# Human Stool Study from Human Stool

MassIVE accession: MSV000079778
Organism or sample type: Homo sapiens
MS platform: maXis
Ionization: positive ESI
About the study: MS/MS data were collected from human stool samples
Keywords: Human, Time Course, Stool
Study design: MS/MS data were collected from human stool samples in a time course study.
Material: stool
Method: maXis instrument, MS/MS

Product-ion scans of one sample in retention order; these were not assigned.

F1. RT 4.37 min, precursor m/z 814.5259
{{101.0641, 4}, {131.0735, 9}, {133.0897, 100}, {134.0931, 7}, {145.0900, 10}, {171.1100, 5}, {175.0989, 5}, {177.1172, 39}, {178.1209, 7}, {189.1156, 12}, {192.1030, 5}, {215.1384, 9}, {221.1448, 25}, {233.1446, 7}, {239.1542, 5}, {260.1604, 4}, {265.1706, 5}, {277.1726, 7}, {309.1998, 6}, {351.1794, 12}, {352.1816, 5}, {397.1868, 29}, {398.1913, 10}, {419.1700, 15}, {420.1731, 6}, {797.4989, 11}, {798.5015, 7}, {814.5289, 19}}

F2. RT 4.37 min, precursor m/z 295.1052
{{147.0763, 19}, {147.0958, 25}, {149.8386, 21}, {153.0947, 21}, {159.1048, 30}, {165.0744, 28}, {168.0656, 21}, {198.1358, 23}, {206.1876, 23}, {209.1088, 37}, {210.0794, 23}, {211.0816, 39}, {212.0833, 22}, {219.0882, 23}, {235.1317, 20}, {247.0884, 21}, {248.0798, 24}, {248.1372, 23}, {249.0939, 20}, {253.0914, 100}, {260.1368, 36}, {267.1075, 48}, {268.1142, 24}, {269.1227, 31}, {276.0923, 26}, {277.0919, 41}, {291.1533, 25}, {293.1409, 20}}

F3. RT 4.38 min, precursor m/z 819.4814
{{120.0881, 1}, {133.0683, 1}, {133.0917, 2}, {156.0766, 1}, {169.1314, 1}, {173.0867, 1}, {177.1201, 1}, {181.1085, 1}, {182.0873, 1}, {187.1076, 1}, {205.1042, 1}, {211.1058, 1}, {221.1394, 1}, {229.1617, 2}, {268.1597, 1}, {277.1177, 1}, {351.1812, 4}, {352.1835, 1}, {384.1646, 1}, {397.1861, 6}, {398.1853, 2}, {410.1765, 1}, {421.2152, 1}, {453.1935, 1}, {530.2660, 1}, {642.2031, 1}, {817.3781, 1}, {819.4808, 100}}

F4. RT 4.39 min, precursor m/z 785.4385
{{120.0839, 1}, {130.0915, 1}, {133.0643, 1}, {133.0866, 1}, {155.0764, 1}, {173.0904, 1}, {180.0697, 1}, {180.1069, 1}, {220.1333, 1}, {229.1586, 1}, {255.1545, 1}, {280.1808, 1}, {284.1774, 1}, {286.1522, 1}, {329.1829, 1}, {340.1544, 1}, {351.1867, 1}, {357.2002, 1}, {376.1661, 1}, {397.1890, 4}, {398.1898, 2}, {399.2062, 1}, {410.1735, 1}, {415.2107, 1}, {456.2622, 1}, {520.2503, 1}, {783.3599, 1}, {785.4387, 100}}

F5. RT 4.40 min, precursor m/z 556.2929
{{120.0828, 26}, {126.0929, 12}, {136.0807, 25}, {166.0884, 14}, {173.0753, 17}, {180.1042, 24}, {191.0863, 42}, {191.1111, 15}, {192.0890, 15}, {200.1427, 13}, {202.1032, 28}, {211.1082, 16}, {215.1456, 15}, {229.1601, 26}, {247.1023, 12}, {248.1105, 16}, {250.1254, 13}, {264.1054, 100}, {314.1829, 12}, {349.1494, 14}, {387.0844, 12}, {396.1676, 12}, {413.1923, 55}, {537.2188, 15}, {538.2816, 22}, {554.2283, 15}, {554.2721, 13}, {556.2918, 12}}

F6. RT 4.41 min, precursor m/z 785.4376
{{102.0565, 2}, {111.0522, 2}, {116.0722, 2}, {180.1071, 3}, {181.0515, 2}, {181.1106, 2}, {188.0777, 2}, {194.0871, 2}, {197.1371, 2}, {209.0975, 2}, {213.0945, 2}, {215.1424, 2}, {227.1143, 2}, {227.1788, 2}, {230.1383, 2}, {247.1172, 2}, {265.1234, 2}, {276.1038, 2}, {300.1510, 2}, {311.1465, 2}, {329.1565, 2}, {351.1749, 2}, {397.1880, 4}, {411.1992, 2}, {429.2111, 2}, {783.2766, 2}, {783.3571, 3}, {785.4384, 100}}

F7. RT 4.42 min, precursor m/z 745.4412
{{126.0945, 1}, {129.1000, 1}, {136.0813, 1}, {152.0721, 1}, {155.0750, 1}, {177.1196, 1}, {180.1068, 1}, {182.0928, 1}, {201.1324, 1}, {225.1263, 1}, {229.1633, 1}, {246.1338, 1}, {259.1111, 1}, {261.1294, 1}, {263.1491, 1}, {285.1647, 1}, {303.1507, 1}, {351.1830, 1}, {354.1745, 1}, {397.1917, 1}, {410.1807, 1}, {435.1915, 1}, {477.1440, 1}, {741.4074, 1}, {742.4107, 4}, {742.4948, 1}, {743.4174, 2}, {745.4426, 100}}

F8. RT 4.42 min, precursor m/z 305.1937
{{110.0990, 8}, {120.0852, 14}, {121.0921, 18}, {124.0793, 4}, {134.1018, 5}, {138.0948, 18}, {156.0880, 4}, {162.0934, 9}, {163.0446, 4}, {163.0982, 4}, {164.0781, 6}, {173.1144, 6}, {180.1061, 100}, {181.1098, 19}, {197.0263, 5}, {201.0662, 5}, {201.0977, 7}, {202.0940, 5}, {219.0816, 4}, {228.1095, 4}, {234.0863, 5}, {243.1195, 11}, {244.1289, 6}, {259.0956, 9}, {259.1884, 4}, {261.1011, 6}, {271.1054, 4}, {303.1408, 4}}

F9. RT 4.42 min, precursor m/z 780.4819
{{120.0805, 44}, {129.0570, 42}, {129.1041, 36}, {133.0899, 84}, {136.0866, 37}, {147.1170, 36}, {155.0738, 100}, {166.0919, 34}, {174.0997, 39}, {177.1130, 44}, {203.1134, 33}, {217.1247, 57}, {229.1634, 44}, {243.1262, 46}, {245.1356, 49}, {245.1898, 33}, {267.1446, 33}, {275.1256, 34}, {295.1735, 44}, {328.2269, 43}, {336.1924, 34}, {352.1845, 55}, {383.1941, 34}, {397.1939, 63}, {500.2564, 33}, {764.4569, 35}, {778.2925, 47}, {778.3369, 41}}

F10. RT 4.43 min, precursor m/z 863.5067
{{133.0893, 2}, {155.0771, 1}, {177.1167, 1}, {222.1504, 1}, {842.5238, 1}, {863.5068, 100}}

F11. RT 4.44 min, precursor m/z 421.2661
{{99.0463, 12}, {101.0620, 21}, {110.0752, 13}, {120.0844, 12}, {126.0972, 14}, {133.0891, 100}, {134.0926, 18}, {136.0762, 14}, {145.0898, 41}, {165.0797, 14}, {166.0903, 14}, {168.1034, 13}, {177.1191, 40}, {180.1078, 25}, {188.0766, 21}, {193.0939, 13}, {195.1250, 17}, {215.1198, 13}, {218.1253, 13}, {247.1212, 13}, {262.1174, 15}, {279.0850, 13}, {295.1756, 12}, {317.1270, 15}, {378.1911, 12}, {405.1628, 12}, {419.2812, 16}, {421.2676, 19}}

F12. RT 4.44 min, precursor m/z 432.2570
{{110.0749, 29}, {120.0840, 18}, {133.0667, 18}, {133.0890, 55}, {136.0809, 31}, {145.0921, 34}, {166.0914, 19}, {168.1078, 24}, {177.1153, 21}, {180.1081, 31}, {217.1151, 28}, {261.1369, 35}, {263.1421, 24}, {287.1519, 23}, {305.1612, 75}, {317.1651, 24}, {349.1920, 71}, {350.2017, 19}, {361.1948, 57}, {362.1875, 18}, {375.2087, 18}, {386.2486, 20}, {393.2186, 100}, {394.2257, 24}, {405.2218, 74}, {416.0872, 18}, {430.2310, 19}, {432.2585, 29}}

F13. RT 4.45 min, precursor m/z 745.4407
{{120.0857, 3}, {130.0905, 3}, {136.0788, 6}, {155.0735, 5}, {227.1781, 3}, {229.1568, 7}, {231.1047, 4}, {277.1635, 3}, {291.1509, 3}, {291.1772, 4}, {298.1869, 3}, {317.1579, 3}, {326.1840, 4}, {343.1841, 3}, {351.1728, 3}, {390.2474, 4}, {393.1763, 3}, {397.1963, 5}, {401.1974, 4}, {405.1653, 3}, {502.2256, 3}, {615.3273, 3}, {741.4149, 3}, {742.3378, 4}, {742.3959, 10}, {743.3248, 5}, {743.4083, 5}, {745.4425, 100}}

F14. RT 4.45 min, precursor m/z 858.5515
{{101.0655, 4}, {127.0773, 5}, {131.0725, 9}, {133.0896, 100}, {134.0930, 8}, {145.0893, 13}, {175.0994, 6}, {177.1164, 50}, {178.1193, 7}, {180.1072, 4}, {189.1177, 7}, {213.1223, 4}, {215.1323, 7}, {216.1462, 4}, {221.1438, 19}, {222.1482, 7}, {233.1428, 5}, {244.1015, 5}, {263.1483, 4}, {265.1718, 8}, {277.1707, 5}, {353.2210, 4}, {397.1810, 6}, {456.2524, 5}, {841.5161, 19}, {842.5223, 11}, {856.4185, 5}, {858.5507, 13}}

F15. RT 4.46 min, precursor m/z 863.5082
{{133.0923, 1}, {139.0426, 1}, {141.0587, 1}, {148.0843, 1}, {155.0740, 1}, {177.1153, 1}, {178.1234, 1}, {180.1053, 1}, {183.1176, 1}, {186.0914, 1}, {197.1239, 1}, {199.1077, 1}, {209.1334, 1}, {229.1625, 1}, {291.1801, 1}, {346.1814, 1}, {357.2108, 1}, {397.1909, 2}, {398.1927, 1}, {466.1729, 1}, {472.2688, 1}, {474.2578, 1}, {565.2917, 1}, {623.3271, 1}, {860.4134, 1}, {860.4798, 1}, {860.5771, 1}, {863.5079, 100}}

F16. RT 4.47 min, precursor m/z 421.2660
{{120.0832, 100}, {133.0897, 86}, {135.0842, 28}, {145.0890, 50}, {150.0953, 52}, {157.0729, 39}, {159.0946, 42}, {166.0890, 31}, {167.0815, 37}, {175.1074, 29}, {177.1134, 35}, {180.1053, 94}, {188.0745, 58}, {191.1190, 26}, {196.1039, 27}, {205.1007, 28}, {215.1221, 38}, {217.1020, 26}, {226.0988, 29}, {244.0654, 27}, {258.1197, 32}, {277.1591, 29}, {291.1319, 27}, {300.1233, 32}, {318.1334, 31}, {404.1239, 28}, {419.1826, 33}, {419.2200, 31}}

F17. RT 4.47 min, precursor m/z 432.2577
{{110.0725, 25}, {120.0845, 31}, {126.0938, 19}, {130.0973, 19}, {137.0650, 41}, {144.0842, 19}, {163.0818, 19}, {164.0774, 28}, {168.1055, 18}, {173.0970, 21}, {177.1101, 25}, {180.1068, 53}, {189.0731, 18}, {201.1288, 19}, {207.1191, 21}, {245.0983, 25}, {252.1066, 19}, {261.1367, 27}, {303.1377, 18}, {305.1623, 31}, {310.1282, 28}, {361.1949, 19}, {393.2193, 36}, {405.2224, 27}, {412.1971, 30}, {413.2105, 21}, {416.1426, 20}, {430.2103, 100}}

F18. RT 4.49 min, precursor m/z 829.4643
{{120.0835, 1}, {155.0750, 1}, {159.0920, 1}, {165.0638, 1}, {166.0882, 1}, {177.1146, 1}, {180.1074, 2}, {182.0845, 2}, {210.1195, 1}, {213.1283, 1}, {227.1776, 1}, {236.1149, 1}, {245.1116, 1}, {247.1289, 1}, {279.1800, 1}, {304.1645, 1}, {331.0917, 1}, {333.1037, 1}, {347.1752, 1}, {350.1754, 1}, {351.1821, 1}, {397.1892, 1}, {451.1399, 1}, {485.2180, 1}, {507.2236, 1}, {525.6318, 1}, {825.5179, 1}, {829.4659, 100}}

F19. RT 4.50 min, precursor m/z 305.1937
{{107.0881, 4}, {108.0833, 10}, {110.1012, 4}, {120.0850, 14}, {121.0921, 11}, {122.0997, 5}, {124.0799, 15}, {127.0201, 4}, {134.0989, 6}, {136.0778, 5}, {138.0957, 19}, {146.0682, 4}, {162.0927, 12}, {166.0895, 14}, {167.0986, 4}, {168.0730, 4}, {180.1068, 100}, {181.1094, 13}, {182.1007, 4}, {182.1172, 6}, {204.1344, 4}, {217.1460, 4}, {227.1064, 4}, {242.0870, 4}, {243.1214, 4}, {245.1699, 9}, {246.1728, 4}, {305.1909, 4}}

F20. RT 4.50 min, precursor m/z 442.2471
{{105.0738, 10}, {120.0836, 63}, {130.0717, 11}, {133.0874, 19}, {136.0794, 100}, {150.0585, 12}, {158.1004, 10}, {162.0953, 11}, {166.0904, 24}, {173.1367, 10}, {177.1173, 21}, {180.1042, 33}, {212.1047, 10}, {213.1048, 10}, {273.1684, 16}, {281.1293, 11}, {283.1534, 20}, {286.1360, 12}, {297.1343, 13}, {299.1472, 54}, {300.1535, 15}, {315.1425, 27}, {317.1606, 89}, {318.1604, 31}, {423.1820, 10}, {440.2360, 26}, {440.7422, 10}, {442.2466, 15}}

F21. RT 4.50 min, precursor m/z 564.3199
{{133.0694, 16}, {136.0794, 24}, {146.0992, 19}, {164.0849, 18}, {166.0911, 18}, {168.1049, 28}, {170.0948, 16}, {171.1205, 14}, {180.1071, 51}, {182.0965, 43}, {205.1000, 15}, {212.1067, 32}, {218.1360, 16}, {224.1086, 29}, {236.1098, 21}, {242.1162, 24}, {254.1193, 30}, {255.1204, 18}, {263.1486, 29}, {272.1310, 100}, {273.1339, 35}, {334.1501, 16}, {413.1644, 15}, {474.2870, 40}, {549.2237, 14}, {562.2822, 28}, {564.3168, 61}, {564.3249, 49}}

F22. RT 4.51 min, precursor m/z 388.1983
{{112.0908, 8}, {133.0686, 82}, {135.0848, 6}, {149.0641, 8}, {151.0424, 8}, {158.0650, 6}, {165.0591, 6}, {173.0623, 7}, {174.0969, 6}, {175.1272, 9}, {179.0741, 15}, {180.1073, 21}, {181.1091, 8}, {191.0752, 100}, {192.0774, 12}, {205.0558, 9}, {208.1015, 7}, {221.0959, 7}, {229.1091, 6}, {233.0938, 12}, {278.0933, 8}, {311.1369, 17}, {353.1563, 16}, {354.1566, 7}, {368.2047, 8}, {371.1738, 19}, {386.2300, 7}, {388.1981, 74}}

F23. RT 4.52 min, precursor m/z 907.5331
{{133.0898, 1}, {155.0735, 1}, {177.1169, 1}, {179.1223, 1}, {182.0850, 1}, {272.1341, 1}, {397.2280, 1}, {907.5352, 100}}

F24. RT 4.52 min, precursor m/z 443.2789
{{101.0620, 28}, {120.0855, 26}, {124.0816, 12}, {130.0697, 10}, {133.0893, 100}, {134.0958, 10}, {136.0790, 20}, {141.0675, 20}, {145.0886, 40}, {150.0610, 15}, {166.0898, 10}, {173.1339, 15}, {177.1171, 47}, {180.1061, 17}, {182.1068, 10}, {183.1182, 13}, {195.1307, 10}, {240.1261, 9}, {285.1030, 9}, {288.1304, 12}, {299.1468, 17}, {300.1513, 13}, {315.1443, 17}, {317.1586, 52}, {318.1633, 11}, {424.1931, 13}, {428.2072, 10}, {441.2254, 12}}

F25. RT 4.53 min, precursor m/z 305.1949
{{95.0894, 3}, {107.0766, 2}, {108.0843, 14}, {120.0848, 10}, {121.0918, 8}, {122.0991, 2}, {124.0789, 12}, {125.0808, 2}, {133.1077, 2}, {136.0811, 2}, {138.0958, 21}, {139.0988, 2}, {159.0477, 2}, {162.0963, 10}, {163.1010, 2}, {166.0902, 15}, {167.0989, 5}, {168.1029, 3}, {169.1114, 2}, {180.1069, 100}, {181.1098, 13}, {191.0894, 2}, {217.1776, 2}, {227.1257, 2}, {232.1375, 3}, {245.1709, 15}, {246.1740, 4}, {305.1941, 3}}

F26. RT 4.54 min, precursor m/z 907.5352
{{110.0741, 1}, {116.0753, 1}, {133.0879, 3}, {141.0614, 1}, {155.0761, 1}, {159.0625, 1}, {159.0872, 1}, {177.1170, 2}, {178.1216, 1}, {180.1058, 1}, {185.0922, 1}, {221.1458, 1}, {229.0910, 1}, {258.1260, 1}, {272.1388, 1}, {304.1426, 1}, {305.1979, 1}, {333.1498, 1}, {337.0543, 1}, {352.2203, 1}, {360.2012, 1}, {397.2004, 1}, {427.2342, 1}, {513.2637, 1}, {539.1085, 1}, {573.2950, 1}, {886.5771, 1}, {907.5383, 100}}

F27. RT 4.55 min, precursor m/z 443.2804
{{101.0635, 9}, {120.0848, 13}, {133.0905, 31}, {135.0931, 9}, {136.0815, 16}, {141.0703, 75}, {145.0884, 11}, {150.0584, 39}, {162.0985, 10}, {168.1082, 15}, {173.1313, 34}, {177.1170, 10}, {180.1067, 100}, {201.1293, 19}, {215.1523, 11}, {239.1217, 10}, {240.1263, 10}, {245.1895, 16}, {287.1400, 9}, {293.1992, 11}, {299.1479, 32}, {300.1432, 21}, {301.1551, 13}, {317.1585, 71}, {318.1614, 13}, {319.1638, 12}, {423.1718, 11}, {441.2176, 10}}

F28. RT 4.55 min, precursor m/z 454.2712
{{107.0549, 40}, {126.0959, 38}, {130.0692, 45}, {133.0887, 92}, {144.0796, 43}, {150.0976, 39}, {159.0978, 100}, {168.1071, 53}, {170.0585, 39}, {180.1079, 66}, {181.1107, 44}, {199.1873, 44}, {211.1530, 45}, {227.1255, 46}, {227.1834, 66}, {229.1614, 73}, {261.1329, 49}, {267.1429, 39}, {305.1649, 68}, {310.1370, 50}, {315.1436, 73}, {333.1564, 44}, {349.1931, 55}, {393.2178, 75}, {405.2237, 43}, {437.2481, 62}, {449.2516, 47}, {452.2703, 54}}

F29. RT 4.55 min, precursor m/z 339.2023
{{108.0872, 1}, {122.0647, 2}, {126.0948, 3}, {136.0797, 44}, {137.0826, 4}, {164.0754, 100}, {165.0772, 11}, {166.0831, 1}, {182.0866, 19}, {183.0880, 2}, {221.0773, 2}, {293.0670, 1}}

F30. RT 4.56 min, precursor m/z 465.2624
{{120.0836, 45}, {121.0884, 44}, {136.0803, 36}, {137.0266, 54}, {162.0936, 31}, {164.0728, 40}, {168.1090, 27}, {180.1059, 93}, {190.0963, 34}, {199.1882, 31}, {235.1220, 28}, {237.1176, 29}, {244.1430, 28}, {246.1489, 32}, {264.1648, 68}, {275.1799, 27}, {321.1397, 29}, {331.1444, 30}, {356.2312, 29}, {393.2194, 31}, {405.2305, 30}, {446.3411, 62}, {447.3356, 34}, {448.1760, 32}, {448.2841, 60}, {462.2556, 50}, {462.7569, 30}, {465.2637, 100}}

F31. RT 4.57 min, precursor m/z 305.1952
{{95.0891, 4}, {106.0674, 3}, {107.0755, 2}, {108.0843, 17}, {110.1003, 3}, {120.0843, 14}, {121.0915, 9}, {122.0975, 3}, {124.0790, 19}, {125.0817, 2}, {134.1005, 3}, {138.0951, 20}, {148.0799, 3}, {150.0953, 3}, {162.0960, 11}, {166.0908, 16}, {167.0975, 3}, {168.1051, 4}, {172.1141, 2}, {180.1072, 100}, {181.1097, 13}, {200.1486, 2}, {217.1764, 4}, {228.1469, 2}, {232.1368, 3}, {244.1189, 2}, {245.1713, 19}, {246.1749, 3}}

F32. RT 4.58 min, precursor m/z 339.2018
{{107.0503, 2}, {120.0843, 2}, {122.0619, 2}, {126.0587, 2}, {126.0949, 7}, {130.0657, 2}, {136.0796, 40}, {137.0824, 4}, {137.1023, 2}, {149.1069, 2}, {152.0753, 2}, {164.0753, 100}, {165.0789, 9}, {168.1015, 2}, {180.1072, 3}, {182.0850, 20}, {183.0887, 3}, {199.0489, 2}, {219.1537, 2}, {221.0747, 3}, {227.0834, 2}, {234.1020, 2}, {262.1357, 2}, {267.0677, 2}, {291.1694, 2}, {293.0640, 2}, {311.0756, 2}, {327.1978, 2}}

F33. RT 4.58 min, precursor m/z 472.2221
{{110.0747, 21}, {120.0840, 23}, {133.0881, 18}, {159.0941, 12}, {166.0927, 9}, {178.1020, 37}, {180.1074, 27}, {181.0696, 8}, {181.1166, 12}, {183.1545, 7}, {184.1101, 10}, {196.1135, 70}, {197.1176, 8}, {202.0897, 10}, {219.1545, 9}, {228.1395, 12}, {229.1608, 100}, {229.1936, 10}, {246.1288, 14}, {261.1339, 10}, {283.1149, 8}, {315.1331, 10}, {347.1142, 18}, {347.1669, 20}, {349.1201, 8}, {454.2113, 12}, {470.2605, 9}, {472.2199, 25}}

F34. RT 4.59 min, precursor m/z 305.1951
{{95.0884, 4}, {106.0690, 2}, {108.0840, 14}, {109.0870, 2}, {110.1003, 3}, {120.0848, 13}, {121.0921, 10}, {122.0988, 4}, {124.0796, 17}, {134.0984, 2}, {138.0948, 18}, {139.0993, 3}, {148.0793, 2}, {162.0953, 11}, {163.1008, 2}, {166.0908, 13}, {167.0970, 5}, {168.1040, 3}, {172.1187, 2}, {180.1069, 100}, {181.1093, 13}, {200.1491, 2}, {217.1755, 3}, {231.1313, 2}, {232.1405, 2}, {245.1712, 19}, {246.1758, 4}, {305.1937, 2}}

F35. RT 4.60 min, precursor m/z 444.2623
{{122.1007, 4}, {126.0948, 3}, {134.0635, 7}, {150.0588, 13}, {151.0634, 3}, {152.0748, 24}, {154.0901, 9}, {166.0905, 8}, {168.1066, 12}, {227.1243, 8}, {228.1308, 7}, {229.1398, 13}, {241.1401, 7}, {259.1509, 3}, {283.1520, 11}, {284.1414, 3}, {286.1389, 2}, {293.1949, 4}, {299.1477, 8}, {301.1635, 100}, {302.1659, 20}, {303.1689, 2}, {317.1580, 15}, {318.1616, 4}, {319.1733, 5}, {366.2309, 3}, {426.2513, 7}, {444.2632, 23}}

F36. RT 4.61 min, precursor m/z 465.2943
{{101.0626, 15}, {110.0732, 19}, {120.0832, 14}, {129.1049, 14}, {131.0779, 14}, {133.0894, 100}, {134.0954, 25}, {145.0896, 39}, {146.0962, 16}, {150.0916, 11}, {159.0918, 12}, {163.0972, 11}, {166.0910, 12}, {167.0941, 11}, {175.0921, 14}, {177.1176, 39}, {180.1045, 32}, {181.0609, 11}, {199.1091, 13}, {208.0970, 11}, {213.0940, 11}, {229.1630, 11}, {261.1720, 17}, {327.1389, 11}, {349.1889, 12}, {448.1584, 11}, {449.2511, 12}, {463.2116, 16}}

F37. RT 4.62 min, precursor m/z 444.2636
{{108.0841, 3}, {122.1005, 3}, {126.0948, 4}, {134.0645, 8}, {150.0589, 7}, {152.0751, 25}, {153.0773, 2}, {154.0909, 10}, {166.0911, 11}, {168.1067, 10}, {227.1241, 8}, {228.1308, 7}, {229.1403, 15}, {230.1431, 3}, {241.1407, 9}, {259.1512, 5}, {283.1519, 12}, {284.1434, 4}, {293.1936, 4}, {299.1476, 4}, {301.1641, 100}, {302.1668, 24}, {303.1693, 3}, {317.1586, 10}, {318.1618, 3}, {319.1730, 5}, {426.2531, 7}, {444.2635, 22}}

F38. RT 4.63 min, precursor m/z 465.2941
{{120.0829, 40}, {129.1046, 25}, {130.0867, 22}, {133.0901, 100}, {145.0925, 23}, {146.1017, 24}, {150.0578, 48}, {152.0749, 33}, {159.0937, 25}, {164.0755, 25}, {166.0913, 41}, {177.1185, 46}, {180.1071, 38}, {195.1167, 29}, {204.0967, 28}, {210.1116, 26}, {237.1297, 24}, {251.1184, 23}, {253.1019, 22}, {254.1153, 23}, {271.1141, 22}, {277.1366, 26}, {301.1657, 22}, {319.1522, 24}, {325.1607, 22}, {361.1404, 25}, {446.3481, 22}, {463.2498, 27}}

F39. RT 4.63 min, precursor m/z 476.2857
{{110.0756, 25}, {120.0858, 37}, {133.0691, 28}, {133.0893, 32}, {136.0803, 20}, {150.0955, 26}, {166.0936, 25}, {169.1383, 24}, {171.0806, 23}, {177.1153, 42}, {180.1078, 100}, {182.1280, 53}, {185.1715, 22}, {204.1048, 20}, {215.1437, 27}, {219.1536, 38}, {229.1599, 71}, {247.1499, 28}, {269.2008, 22}, {336.1495, 20}, {349.1922, 30}, {385.1427, 20}, {393.2194, 22}, {437.2470, 39}, {449.2508, 29}, {460.3201, 21}, {474.2037, 20}, {474.2839, 21}}

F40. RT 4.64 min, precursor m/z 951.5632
{{109.0290, 3}, {121.0347, 3}, {125.0631, 3}, {155.0735, 5}, {164.0720, 3}, {166.0948, 3}, {173.0847, 4}, {180.1065, 6}, {205.1093, 3}, {219.0777, 3}, {229.1633, 3}, {230.1077, 3}, {256.1103, 3}, {261.1513, 3}, {288.1486, 3}, {299.0646, 3}, {305.1939, 6}, {332.0915, 3}, {343.1776, 3}, {395.1166, 3}, {444.2648, 6}, {453.2473, 4}, {486.2456, 3}, {527.2515, 4}, {551.2297, 3}, {593.2141, 3}, {724.3068, 3}, {951.5625, 100}}

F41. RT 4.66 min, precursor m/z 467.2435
{{120.0852, 10}, {122.0642, 8}, {130.0687, 25}, {144.0861, 11}, {145.0878, 6}, {150.0591, 100}, {150.1000, 6}, {152.0741, 19}, {156.0797, 6}, {157.0808, 10}, {159.0956, 26}, {168.1090, 8}, {180.1062, 12}, {185.0767, 9}, {249.1093, 9}, {263.1250, 19}, {264.1260, 6}, {273.1058, 8}, {281.1369, 41}, {282.1355, 10}, {290.1388, 10}, {292.1448, 6}, {301.1638, 34}, {318.1315, 8}, {318.1920, 14}, {336.1443, 8}, {448.2808, 6}, {467.2500, 12}}

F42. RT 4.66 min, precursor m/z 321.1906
{{95.0888, 3}, {96.0820, 3}, {108.0842, 78}, {109.0869, 6}, {111.0573, 4}, {120.0828, 5}, {124.0799, 8}, {138.0949, 23}, {150.0968, 8}, {156.1048, 14}, {157.1109, 6}, {162.0965, 7}, {166.0901, 16}, {167.0969, 6}, {168.1067, 42}, {169.1111, 6}, {179.1211, 8}, {180.1073, 100}, {181.1100, 10}, {196.1009, 4}, {211.0792, 4}, {218.1236, 4}, {230.1228, 4}, {232.1039, 4}, {232.1390, 4}, {244.1395, 5}, {245.1708, 16}, {305.1916, 6}}

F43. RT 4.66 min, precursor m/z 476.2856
{{110.0712, 20}, {120.0844, 44}, {133.0894, 30}, {144.1041, 19}, {156.0827, 20}, {159.0976, 25}, {166.0915, 26}, {168.1059, 36}, {180.1063, 100}, {182.1223, 28}, {184.1168, 26}, {187.0894, 20}, {194.1201, 23}, {196.1056, 30}, {213.1685, 20}, {217.1422, 23}, {220.1072, 21}, {229.1593, 29}, {233.1725, 19}, {239.0506, 21}, {247.1453, 22}, {254.0878, 22}, {285.1309, 22}, {307.1368, 36}, {442.2407, 21}, {474.1969, 21}, {474.2457, 23}, {476.2868, 30}}

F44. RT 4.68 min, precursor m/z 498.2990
{{126.0588, 21}, {126.0962, 20}, {133.0894, 100}, {144.0770, 16}, {145.0899, 36}, {177.1148, 35}, {180.1055, 43}, {185.0837, 17}, {261.1380, 17}, {273.1439, 15}, {284.0779, 14}, {305.1681, 49}, {315.1713, 14}, {317.1686, 20}, {330.1356, 14}, {349.1919, 52}, {361.1876, 16}, {362.1949, 15}, {375.2022, 19}, {393.2208, 60}, {405.2176, 43}, {406.2262, 22}, {437.2506, 75}, {438.2478, 27}, {449.2492, 43}, {481.2717, 61}, {493.2786, 71}, {496.2393, 16}}

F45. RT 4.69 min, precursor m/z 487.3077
{{101.0641, 15}, {102.0727, 9}, {120.0855, 14}, {129.1053, 13}, {130.0898, 11}, {133.0895, 100}, {134.0930, 10}, {143.1200, 14}, {145.0906, 30}, {153.0703, 12}, {157.1380, 14}, {164.0754, 14}, {168.1041, 14}, {177.1163, 37}, {180.0820, 13}, {180.1046, 38}, {185.1345, 17}, {194.1220, 10}, {198.0898, 32}, {199.1850, 17}, {229.1610, 10}, {230.1642, 10}, {249.1685, 11}, {293.1890, 9}, {299.1471, 10}, {329.1574, 12}, {343.1804, 12}, {347.1316, 10}}

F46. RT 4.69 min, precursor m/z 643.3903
{{108.0819, 3}, {124.0796, 4}, {129.1064, 4}, {133.0704, 3}, {136.0780, 3}, {138.0943, 12}, {164.0774, 3}, {166.0898, 26}, {167.0934, 5}, {168.1066, 8}, {180.1065, 81}, {181.1098, 5}, {182.0868, 5}, {185.1350, 6}, {201.1293, 3}, {229.1274, 3}, {231.1766, 3}, {245.1709, 15}, {284.2054, 3}, {287.1827, 4}, {304.1664, 3}, {305.1946, 100}, {306.1996, 26}, {307.1987, 5}, {358.1489, 3}, {361.1826, 4}, {397.1727, 3}, {413.2528, 4}}

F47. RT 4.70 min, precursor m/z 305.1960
{{95.0892, 5}, {106.0690, 2}, {107.0760, 2}, {108.0844, 18}, {109.0875, 2}, {110.0995, 3}, {120.0845, 11}, {121.0921, 12}, {122.0993, 4}, {124.0795, 19}, {134.1005, 3}, {138.0954, 23}, {139.0983, 2}, {148.0800, 2}, {162.0956, 11}, {166.0910, 17}, {167.0968, 6}, {168.1054, 3}, {172.1167, 2}, {180.1075, 100}, {181.1100, 11}, {182.1164, 2}, {200.1491, 2}, {217.1756, 4}, {231.1324, 4}, {232.1394, 2}, {245.1716, 19}, {246.1750, 2}}

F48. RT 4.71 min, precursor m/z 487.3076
{{101.0625, 19}, {133.0884, 30}, {145.0825, 17}, {152.0758, 25}, {153.0738, 20}, {154.0897, 21}, {165.0660, 18}, {168.1053, 17}, {177.1182, 25}, {180.1071, 100}, {183.1047, 20}, {221.1679, 17}, {228.1064, 18}, {229.1634, 18}, {233.1721, 28}, {239.1250, 17}, {258.1561, 17}, {261.1845, 19}, {267.0978, 18}, {286.1793, 20}, {319.1384, 18}, {328.1613, 22}, {331.1748, 19}, {360.1838, 34}, {361.1888, 27}, {362.1867, 18}, {485.2281, 18}, {485.3047, 21}}

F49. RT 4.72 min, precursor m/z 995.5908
{{141.0626, 5}, {155.0760, 13}, {156.0796, 4}, {159.0713, 4}, {168.1003, 5}, {177.1155, 6}, {180.1059, 9}, {182.0914, 6}, {215.1436, 7}, {289.2084, 4}, {293.1946, 9}, {295.1001, 5}, {303.1695, 4}, {303.1976, 7}, {305.1948, 8}, {306.1932, 5}, {334.1446, 6}, {373.1938, 5}, {419.1537, 5}, {479.1607, 4}, {508.2315, 5}, {622.3124, 5}, {639.3565, 4}, {654.3819, 5}, {663.3022, 5}, {686.3281, 5}, {993.5322, 5}, {995.5873, 100}}

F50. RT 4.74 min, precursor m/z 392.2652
{{120.0847, 100}, {121.0863, 8}, {136.0852, 5}, {138.0597, 8}, {145.0811, 6}, {153.0593, 7}, {160.0822, 6}, {161.0615, 14}, {166.0924, 7}, {168.1060, 6}, {169.1080, 6}, {179.0754, 6}, {180.1073, 20}, {191.0915, 6}, {196.1118, 6}, {204.1077, 17}, {210.1113, 7}, {213.0790, 5}, {218.1193, 6}, {220.1017, 6}, {230.1216, 8}, {233.1726, 24}, {234.1768, 7}, {245.1932, 11}, {254.1430, 6}, {261.1640, 9}, {291.1756, 6}, {372.1383, 6}}

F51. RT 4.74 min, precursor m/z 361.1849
{{108.0836, 26}, {118.0680, 30}, {120.0854, 37}, {136.0797, 30}, {137.0666, 47}, {139.0424, 23}, {145.1073, 27}, {147.0429, 27}, {148.0745, 32}, {158.0628, 25}, {160.0796, 32}, {166.0967, 23}, {180.1081, 45}, {186.0995, 31}, {186.1385, 23}, {195.0881, 24}, {195.0987, 23}, {204.0685, 100}, {221.1037, 25}, {234.1345, 25}, {238.2273, 30}, {256.2322, 78}, {284.1666, 23}, {298.1882, 23}, {326.1807, 26}, {343.1879, 35}, {359.1761, 30}, {361.1830, 97}}
